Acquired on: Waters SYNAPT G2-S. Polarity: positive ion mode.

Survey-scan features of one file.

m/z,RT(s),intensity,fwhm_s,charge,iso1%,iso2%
599.510,789,1.5e3,108,-,-,-
384.339,789,6.9e2,92,-,-,-
649.313,789,6.4e2,11,-,-,-
556.455,789,5.1e2,23,-,-,-
713.521,789,4.5e2,44,-,-,-
788.547,789,4.1e2,38,-,-,-
327.237,789,3.9e2,36,-,-,-
575.511,791,8.0e3,141,-,-,-
611.357,791,5.4e3,17,1,32,-
633.338,791,2.8e3,11,-,-,-
513.378,791,9.7e2,17,-,-,-
402.364,791,6.3e2,27,-,-,-
627.481,791,6.3e2,15,-,-,-
875.521,791,6.2e2,22,-,-,-
637.383,791,6.2e2,15,-,-,-
584.335,791,5.0e2,83,-,-,-
628.975,791,4.9e2,22,-,-,-
811.541,791,4.3e2,73,-,-,-
538.498,791,4.1e2,76,-,-,-
933.556,793,1.9e3,71,-,-,-
579.330,793,1.6e3,11,-,-,-
883.541,793,1.1e3,65,-,-,-
907.541,793,8.6e2,31,-,-,-
407.341,793,6.3e2,42,-,-,-
333.284,793,5.6e2,17,-,-,-
870.590,793,4.9e2,36,-,-,-
929.537,793,4.4e2,23,-,-,-
950.531,793,4.3e2,31,-,-,-
628.418,793,3.9e2,33,-,-,-
627.582,795,1.8e3,94,-,-,-
313.278,795,1.5e3,111,-,-,-
565.324,795,8.5e2,15,-,-,-
852.516,795,6.4e2,11,-,-,-
600.480,795,6.2e2,29,-,-,-
251.050,795,6.0e2,25,-,-,-
904.767,795,4.5e2,19,-,-,-
760.593,795,4.2e2,44,-,-,-
627.464,795,4.1e2,30,-,-,-
770.511,795,3.7e2,17,-,-,-
363.313,797,7.8e2,33,-,-,-
591.508,797,7.3e2,27,-,-,-
688.162,797,5.8e2,21,-,-,-
810.529,797,5.5e2,10,-,-,-
814.560,799,3.3e3,106,-,-,-
324.330,799,1.2e3,13,-,-,-
696.581,799,7.5e2,50,-,-,-
781.579,799,5.1e2,36,-,-,-
605.485,799,5.0e2,44,-,-,-
785.483,799,4.3e2,46,-,-,-
885.728,799,4.0e2,27,-,-,-
593.346,803,4.2e3,11,1,23,12
651.402,803,2.3e3,11,1,36,-
615.328,803,2.1e3,11,-,-,-
631.305,803,6.4e2,9,-,-,-
639.544,803,5.6e2,96,-,-,-
740.648,803,4.9e2,44,-,-,-
628.801,803,4.7e2,9,-,-,-
540.454,803,4.2e2,48,-,-,-
565.358,803,4.1e2,9,-,-,-
284.299,803,4.0e2,27,-,-,-
468.385,805,7.1e2,44,-,-,-
360.367,807,2.3e3,23,1,32,-
883.551,807,8.6e2,13,-,-,-
933.540,807,6.2e2,13,-,-,-
702.547,807,5.3e2,28,-,-,-
383.315,807,4.8e2,17,-,-,-
931.549,807,4.6e2,17,-,-,-
628.763,807,4.4e2,25,-,-,-
722.602,807,4.1e2,65,-,-,-
769.509,809,7.5e2,108,-,-,-
589.496,809,4.7e2,13,-,-,-
947.632,811,6.8e2,36,-,-,-
771.528,811,6.1e2,40,-,-,-
831.597,811,5.3e2,46,-,-,-
628.863,811,5.2e2,17,-,-,-
628.461,811,5.0e2,30,3,110,-
816.598,811,3.8e2,13,-,-,-
813.557,814,1.3e4,102,-,-,-
887.575,814,1.2e4,75,1,52,16
631.557,814,1.3e3,96,-,-,-
687.504,814,1.3e3,38,-,-,-
696.587,814,9.6e2,88,-,-,-
884.548,814,8.5e2,54,-,-,-
928.548,814,6.1e2,23,-,-,-
615.545,814,5.8e2,19,-,-,-
241.239,814,5.6e2,96,-,-,-
964.810,814,5.6e2,81,-,-,-
761.481,814,5.1e2,73,-,-,-
871.751,814,5.0e2,17,-,-,-
628.483,814,4.8e2,50,-,-,-
628.850,814,4.7e2,42,-,-,-
906.781,814,4.7e2,28,-,-,-
853.566,814,4.6e2,17,-,-,-
886.556,814,4.4e2,21,-,-,-
904.770,814,3.9e2,38,-,-,-
603.306,816,7.1e2,13,1,53,-
570.465,816,7.0e2,40,-,-,-
933.653,816,6.3e2,17,-,-,-
913.585,816,6.0e2,59,-,-,-
895.545,816,5.0e2,69,-,-,-
